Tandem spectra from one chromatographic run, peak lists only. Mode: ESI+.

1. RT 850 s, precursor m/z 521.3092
521.3085;999
223.0659;82
330.8478;55
184.0712;47
225.0448;45
271.1208;39
97.1034;36
189.0148;31
285.1379;29
138.1253;28
361.2029;27
251.2383;25
191.0990;25
241.1060;25
265.0203;25
333.1617;25
384.1877;25
451.3773;24
462.0088;24
150.8426;23
190.9016;23
277.8240;23
316.0032;23
91.0606;23
227.0252;22
299.0583;22
327.9615;22
210.1475;21

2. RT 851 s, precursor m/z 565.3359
565.3368;999
310.3108;149
311.3118;52
282.2781;52
309.3271;39
223.0935;27
221.9041;26
327.3356;25
562.2925;25
563.3049;25
299.3049;21
328.3152;21
193.0797;20
563.3811;20
281.0967;19
237.1114;19
323.1886;19
362.1489;19
142.9806;18
149.0960;18
150.0874;18
151.1108;18
243.0742;18
281.2851;18
563.3381;17
123.1180;17
266.1466;17
268.9615;16

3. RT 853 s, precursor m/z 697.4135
697.4130;999
184.0719;143
190.9024;84
447.2235;24
237.1532;24
227.1194;22
183.0585;20
651.4268;20
467.1380;19
695.7104;18
329.1851;18
113.0586;17
695.3629;17
148.9457;17
197.0756;17
306.8353;17
209.9080;16
272.1140;16
169.0473;16
431.7226;16
272.1586;15
395.9032;15
461.3340;15
499.0144;15
258.8528;15
296.1878;15
124.9992;14
136.0496;14

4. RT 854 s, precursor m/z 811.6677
184.0735;999
808.5843;424
809.5884;167
146.9829;109
807.5864;82
185.0752;49
790.6547;41
749.5178;39
811.6747;39
186.0777;38
625.5148;36
264.2679;34
124.9974;29
86.0954;24
465.2326;23
280.2651;22
334.6993;21
184.1418;20

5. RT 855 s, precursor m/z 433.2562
433.2581;999
80.9482;101
154.0096;83
431.2436;83
431.2952;81
141.0173;71
307.2307;70
164.1158;68
235.0020;66
145.0192;65
361.1474;63
97.0587;61
192.1117;61
149.1006;60
187.0082;60
188.1489;58
237.8334;58
221.1128;57
291.1206;57
158.9849;55
216.8908;55
195.0974;53
246.2203;52
151.1100;48
188.9967;47
359.2025;47
166.9951;45
270.9207;45

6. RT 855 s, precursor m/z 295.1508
295.1497;999
293.1880;248
195.0987;149
277.2158;134
196.1073;110
123.0447;104
251.0906;101
272.9872;98
180.1767;92
181.0869;92
167.1077;81
235.0968;69
223.0975;63
117.9537;60
237.0950;57
198.0730;54
109.1048;51

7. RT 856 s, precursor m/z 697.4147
697.4150;999
184.0735;181
190.8994;69
651.4023;38
124.9983;31
163.0490;29
614.7376;28
463.2031;28
488.6964;27
281.1006;25
447.2126;24
244.1239;23
694.5997;23
146.9454;23
695.2538;22
155.0693;21
375.8484;21
640.5116;21
596.2667;20
181.1210;20
643.3245;20
203.0559;19
167.0505;19
427.1579;19
674.7598;19
91.9384;18
357.1644;18
369.0359;18

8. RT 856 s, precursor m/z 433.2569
433.2590;999
146.0820;97
165.0920;85
190.0940;80
123.0364;79
135.0767;75
157.0252;70
179.0085;65
169.1874;63
195.1044;62
170.0447;60
184.0674;58
256.0502;58
431.3822;58
217.0450;57
216.1217;55
287.1024;55
311.0776;55
412.3547;55
248.0604;53
387.8480;53
431.3203;53
283.9926;52
185.0681;50
191.1098;50
206.8763;50
263.0843;50
339.1646;50

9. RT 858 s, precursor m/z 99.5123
88.0047;999
97.0097;810
98.0072;303
78.9991;188
90.0010;79
84.9949;76
91.0115;71
89.0020;44
92.9480;43
87.0023;31

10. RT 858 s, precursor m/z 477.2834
477.2798;999
80.9478;104
107.0839;56
474.3616;39
392.7324;34
82.9434;31
140.9016;31
95.0815;30
189.1311;30
123.0820;29
137.0616;29
272.1206;28
475.2505;28
475.3123;28
181.0853;27
138.9086;25
447.2542;25
123.1183;25
211.2041;25
277.1713;25
309.8124;25
254.8044;22
419.2374;22
392.9796;21
123.0426;20
195.0116;19
458.9389;19
90.9756;19

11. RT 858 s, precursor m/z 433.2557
433.2575;999
388.7801;81
178.0946;71
194.0046;71
431.3765;64
191.1418;62
220.9945;61
313.1651;59
319.0331;59
96.9214;52
431.0795;52
148.0726;49
249.0593;49
98.9160;48
187.0431;48
399.2910;48
406.1507;48
181.0841;47
194.9912;47
373.1503;45
415.0444;45
417.3518;44
277.1381;42
345.1472;42
179.0392;41
375.2489;41
187.0933;40
282.9017;40

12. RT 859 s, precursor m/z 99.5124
97.0094;999
88.0035;657
78.9998;246
98.0063;179
89.0003;49
79.9974;40

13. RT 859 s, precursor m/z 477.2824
477.2859;999
80.9462;102
123.0426;54
190.9029;44
82.9451;43
418.2999;43
211.0915;41
309.1622;40
475.2531;40
158.9711;39
438.4750;38
194.0893;36
143.0714;35
143.1057;33
294.0193;33
431.3808;33
215.1139;32
349.1774;32
174.9458;31
236.0374;31
403.2527;30
251.2790;29
180.1144;28
339.1941;26
470.0016;26
475.3053;26
240.1657;26
183.0904;25

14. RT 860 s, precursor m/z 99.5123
97.0102;999
88.0039;284
78.9998;129
89.0006;101
98.0047;92
83.9959;44
93.9977;44
80.9384;29
97.1121;22

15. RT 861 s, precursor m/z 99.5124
97.0100;999
88.0049;458
98.0089;351
79.0002;100
89.0056;82

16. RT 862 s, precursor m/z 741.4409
741.4416;999
184.0739;200
506.3596;59
354.9322;45
601.5096;45
704.5329;45
738.4980;45
739.5128;40
531.3227;35
77.0354;34
115.0788;34
739.6519;34
75.0426;31
217.0994;31
603.5332;31
149.0480;30
314.2776;30
385.0878;30
599.4573;30
604.5231;30
146.0869;29
503.1300;29
95.0845;28
146.9808;28
155.0313;28
216.0622;28
295.1452;28
303.1592;27

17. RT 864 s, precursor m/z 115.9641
115.9626;999
92.9455;239

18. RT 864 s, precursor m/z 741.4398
741.4412;999
184.0735;160
164.0087;93
601.5191;81
739.5031;56
190.8975;53
107.0870;50
373.1970;42
703.4694;38
602.5231;36
738.4954;36
120.9654;35
237.9874;33
177.1624;32
80.9494;30
153.1311;30
739.5560;30
266.9948;29
111.0419;28
181.0275;28
81.0690;27
363.2107;27
121.0196;27
298.1651;26
338.1728;25
167.0769;24
400.0111;24
97.0664;23

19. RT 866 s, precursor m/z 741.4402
741.4379;999
184.0721;240
601.5226;124
121.1023;100
738.4994;69
739.5146;66
605.5071;63
243.1246;59
287.1476;48
164.0075;45
283.1269;45
597.4785;44
286.9247;42
669.3677;42
429.0925;39
703.4603;39
263.1940;37
434.9129;35
451.2372;35
490.7123;35
575.4379;33
739.6730;33
339.2904;31
313.2769;31
133.1016;29
251.1629;29
286.1048;29
319.8942;29

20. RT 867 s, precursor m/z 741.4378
741.4367;999
184.0744;312
739.5218;63
738.4794;48
601.5263;47
599.5231;42
164.0041;39
419.1917;36
597.4960;36
669.3380;34
120.9661;33
629.3145;33
403.1893;32
492.5994;32
285.0217;31
602.5105;31
703.5084;31
80.9501;30
84.0895;30
193.0834;29
683.5818;29
737.5474;29
739.3919;29
82.9430;28
283.0291;28
407.1948;28
351.1702;27
603.5271;27

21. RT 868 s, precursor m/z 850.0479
808.0039;999
850.0510;318
808.9996;218
184.0702;203
675.9897;160
829.4175;111
229.9240;89
432.9487;86
555.3029;84
234.9767;82
401.7419;82
453.6998;82
676.9936;81
190.8993;79
543.9750;79
165.9429;77
563.9498;77
388.9984;76
655.9732;76
276.8155;74
206.9109;73
390.3192;73
271.9643;71
385.0588;71
474.9452;71
317.9310;69
848.4941;68
135.9736;66

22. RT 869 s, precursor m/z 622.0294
622.0269;999
619.4084;143
264.2674;96
540.0140;95
477.9799;81
247.9350;72
604.6030;69
541.0089;57
236.2362;52
250.9148;52
243.9418;46
170.9678;44
286.8173;44
393.9706;44
274.9337;43
193.0814;42
190.9028;41
285.9612;41
123.0428;40
127.0401;40
313.1638;39
246.8208;38
262.2468;38
267.9483;38
573.9495;38
228.9793;37
409.4835;37
208.9176;36

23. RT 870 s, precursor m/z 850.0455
807.9974;999
184.0719;244
850.0569;183
675.9811;122
809.0146;108
228.9128;81
829.4384;79
302.9963;73
305.9794;71
167.9782;68
237.9763;65
506.3765;65
146.9824;64
154.9930;64
563.9573;64
677.4262;63
97.1039;61
552.0200;60
348.7933;59
210.9138;56
150.0685;55
331.0602;55
780.4164;55
87.0991;53
842.3978;53
184.0346;52
733.4984;52
190.9021;51

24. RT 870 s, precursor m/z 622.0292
622.0298;999
236.2370;190
540.0034;125
560.5197;103
620.3964;98
264.2717;78
287.9468;71
413.9780;71
289.9470;69
309.9537;65
604.6143;58
149.9472;57
620.2902;55
148.0092;51
619.4060;51
288.9331;50
80.9494;49
477.9927;48
84.0811;47
249.9340;47
563.2635;47
147.1189;45
209.0726;45
225.9369;45
166.9176;44
181.0868;44
208.9611;44
283.1116;44

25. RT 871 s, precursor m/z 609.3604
609.3613;999
359.1587;40
287.1125;39
195.1011;32
606.4193;31
265.0401;26
105.0722;24
403.1936;24
237.1066;23
280.1621;23
361.1888;23
300.3119;22
223.0643;22
94.1296;21
241.1847;20
137.0551;20
250.7795;20
571.2892;20
606.8922;20
563.3555;19
607.5210;19
184.0726;19
197.0738;19
257.1238;19
155.0309;18
199.0574;18
541.7547;18
183.0578;18

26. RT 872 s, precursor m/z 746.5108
184.0724;999
746.5062;532
609.5248;390
121.1024;205
743.4539;168
361.2742;159
120.9656;141
125.0008;138
602.5197;135
463.2288;124
279.2716;123
109.1041;99
742.4659;93
185.0763;88
744.6083;83
105.0717;82
292.3003;77
97.0648;74
164.0124;73
607.5000;73
399.2283;72
742.4333;70
95.0919;66
266.2835;66
610.5387;66
390.2798;64
605.4680;63
595.0053;62

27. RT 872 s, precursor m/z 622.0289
622.0291;999
619.4059;134
236.2417;125
604.6044;102
475.9946;98
540.0047;71
541.0083;71
264.2703;67
265.9465;62
311.9460;61
499.0650;58
184.9666;53
399.2040;53
217.0807;50
605.6050;50
393.9672;49
620.4119;49
227.9201;48
507.2828;48
477.9975;47
262.2629;45
507.2278;44
80.9482;42
253.1937;42
370.7702;42
583.9997;42
142.9675;40
413.9762;40

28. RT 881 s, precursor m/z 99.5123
97.0096;999
88.0046;588
98.0068;235
78.9995;144
89.0017;127
79.9977;33
83.9964;27

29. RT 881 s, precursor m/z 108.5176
97.0101;999
106.0148;802
98.0107;739
88.0016;683
107.0160;214
78.9943;184
89.0043;171
99.0712;131
95.0145;118
93.0039;102
75.9448;76
79.9393;76
89.9914;69

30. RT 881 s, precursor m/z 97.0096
97.0108;999
88.0077;222
83.9237;131
79.9975;120
84.9447;88

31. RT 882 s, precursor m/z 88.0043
88.0041;999
84.9943;156
78.9985;103
83.9979;98
76.9325;79

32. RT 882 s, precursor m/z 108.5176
97.0098;999
88.0043;516
106.0157;444
96.0101;286
98.0131;261
78.9996;199
87.0064;122
105.0161;54
85.0055;51
86.0048;51
95.0133;45
107.0109;45
98.9515;43
99.0127;42
76.9363;40
80.9412;39
95.9874;38
77.9962;37
89.0101;35
93.9575;33
101.1310;33
75.9456;28

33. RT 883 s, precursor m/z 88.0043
88.0045;999
83.9972;508
78.9984;248
77.9998;192
74.9946;100
76.9983;74
79.0277;74
85.0020;67

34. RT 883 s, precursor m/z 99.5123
97.0097;999
88.0044;575
98.0075;254
89.0023;133
78.9988;126
83.9972;42

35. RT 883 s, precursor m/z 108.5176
98.0132;999
87.0045;591
97.0093;355
96.0101;313
88.0040;257
106.0153;246
77.9993;158
77.0011;133
82.9962;122
107.0128;120
86.0067;114
78.9981;85
88.9999;61
97.9497;61
95.0112;60
98.1284;53
99.0151;53
84.0085;51
90.9891;48
106.0340;46
90.0013;42
87.0585;41
83.0864;30

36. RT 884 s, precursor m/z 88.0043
88.0025;999
78.9978;436
77.9993;291
77.0021;253
74.9982;209
77.9388;164
85.0062;158
76.9309;133

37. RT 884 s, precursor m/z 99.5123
97.0097;999
88.0043;507
98.0069;237
89.0023;153
78.9993;143
87.0046;67
96.0083;67

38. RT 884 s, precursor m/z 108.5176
87.0042;999
96.0098;678
88.0042;487
98.0139;411
97.0088;378
77.9987;196
105.0387;122
94.0096;90
90.9036;77
99.9488;68
76.9991;66
105.0047;65
95.0096;63
104.0330;62
106.0137;60
106.0274;58
78.0631;57
84.0032;55
76.0229;54
106.9565;54
86.0062;52
98.9311;49
80.9395;40
105.1398;36
95.9533;27

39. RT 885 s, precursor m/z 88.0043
88.0053;999
86.0047;586
77.9987;428
79.0174;178

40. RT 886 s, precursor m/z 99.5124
97.0098;999
96.0090;767
88.0041;645
87.0043;587
98.0073;190
89.0013;141
78.9990;99
77.9987;97
79.0186;45
96.0328;44
93.0005;41
79.9971;37
93.9518;33
90.9461;32
97.0777;32
95.9533;26
90.0211;25
82.9973;24
83.9954;22

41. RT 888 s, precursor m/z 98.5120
87.0042;999
96.0093;735
97.0096;274
88.0044;155
77.9986;152
95.0120;71
88.0203;42
78.9997;26
85.0229;23

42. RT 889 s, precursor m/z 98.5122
87.0041;999
96.0095;744
77.9992;199
97.0096;75
88.0050;63
78.9997;36
89.0018;34
86.0062;31
94.0290;27

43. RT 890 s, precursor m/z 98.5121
87.0042;999
96.0097;819
77.9993;165
97.0104;151
82.9964;74
86.0069;53
88.0040;42
85.0222;22

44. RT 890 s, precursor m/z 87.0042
76.9995;999
87.0049;978
81.9386;708

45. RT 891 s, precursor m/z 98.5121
87.0040;999
96.0094;736
77.9985;135
97.0097;97
88.0041;64
82.9966;44
88.0239;27
86.0050;26
90.9469;25

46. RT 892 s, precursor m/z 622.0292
622.0294;999
540.0068;102
289.9400;38
204.9760;34
413.9763;32
246.9137;28
269.9341;26
274.9430;25
267.9390;25
287.9469;24
351.9672;23
393.9681;23
254.9275;21
308.9342;21
125.9930;19
540.9985;19
477.9860;19
457.9799;18
392.8045;17
229.9318;17
183.9542;17
248.9159;17
331.9557;17
228.9106;16
476.0042;16
352.9430;15
329.9540;15
511.8445;15

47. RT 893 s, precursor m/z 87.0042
85.0216;999
87.0039;959
84.0135;653
77.0005;626
77.9953;613
79.9416;307

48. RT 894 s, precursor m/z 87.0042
87.0031;999
77.0012;383
77.9991;286
81.9375;162

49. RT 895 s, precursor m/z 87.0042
87.0027;999
77.0001;377
77.9994;221

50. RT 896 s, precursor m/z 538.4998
507.5003;999
498.4954;643
489.8004;487
363.7914;226
451.4882;169
410.8181;142
381.8089;127
507.9963;127
336.8046;123
493.1566;117
302.8151;111
480.8072;107
520.1891;107
266.9102;105
499.0098;105
258.9535;103
426.7940;103
438.8658;99
168.9772;97
299.0571;97
529.9640;92
212.9122;90
453.7399;90
167.1153;88
414.7926;88
298.8498;86
498.6933;86
500.2154;86

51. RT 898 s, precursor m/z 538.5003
510.0013;999
519.0039;709
498.4935;566
507.5017;501
480.4893;411
408.7856;398
472.2271;277
453.7431;264
475.1182;251
519.5249;242
459.7786;238
454.9369;229
509.8998;229
336.7999;225
513.0040;225
527.4998;225
292.8323;216
471.8064;208
409.2307;203
479.3030;203
271.9959;199
354.8152;199
340.8853;186
282.8899;182
491.7578;182
453.8154;177
471.7814;177
197.0102;173

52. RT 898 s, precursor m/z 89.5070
87.0045;999
77.9991;183
86.0060;125
82.9986;59
81.9382;28
88.0037;27

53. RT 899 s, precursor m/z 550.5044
526.9908;999
538.5014;443
527.4928;231
539.0017;150
115.9601;131
508.9808;117
527.9922;104
529.4937;82
517.9833;69
525.9950;66
133.9703;60
539.5015;53
526.4990;46
509.4883;40
518.5029;32
530.4934;25
537.5037;23
540.5024;22
453.9483;21
536.9948;21
518.9931;20

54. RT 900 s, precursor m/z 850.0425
807.9942;999
850.0467;746
809.0116;243
543.9656;146
339.9417;142
675.9807;140
248.9209;124
245.9389;121
451.9518;120
236.9584;95
161.0333;94
320.9173;84
563.9685;84
319.9338;77
135.9810;72
234.9616;67
299.9327;67
431.9526;64
469.9659;64
225.7590;61
210.9639;56
471.9589;56
513.3126;55
273.7592;52
708.7520;51
525.9396;50
652.2484;49
728.5898;49

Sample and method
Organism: Homo sapiens
Acquired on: maXis 4G
Preparation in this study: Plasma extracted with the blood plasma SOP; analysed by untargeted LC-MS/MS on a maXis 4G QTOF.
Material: blood plasma
Clinical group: healthy
Study: Nobel twin study blood plasma
MassIVE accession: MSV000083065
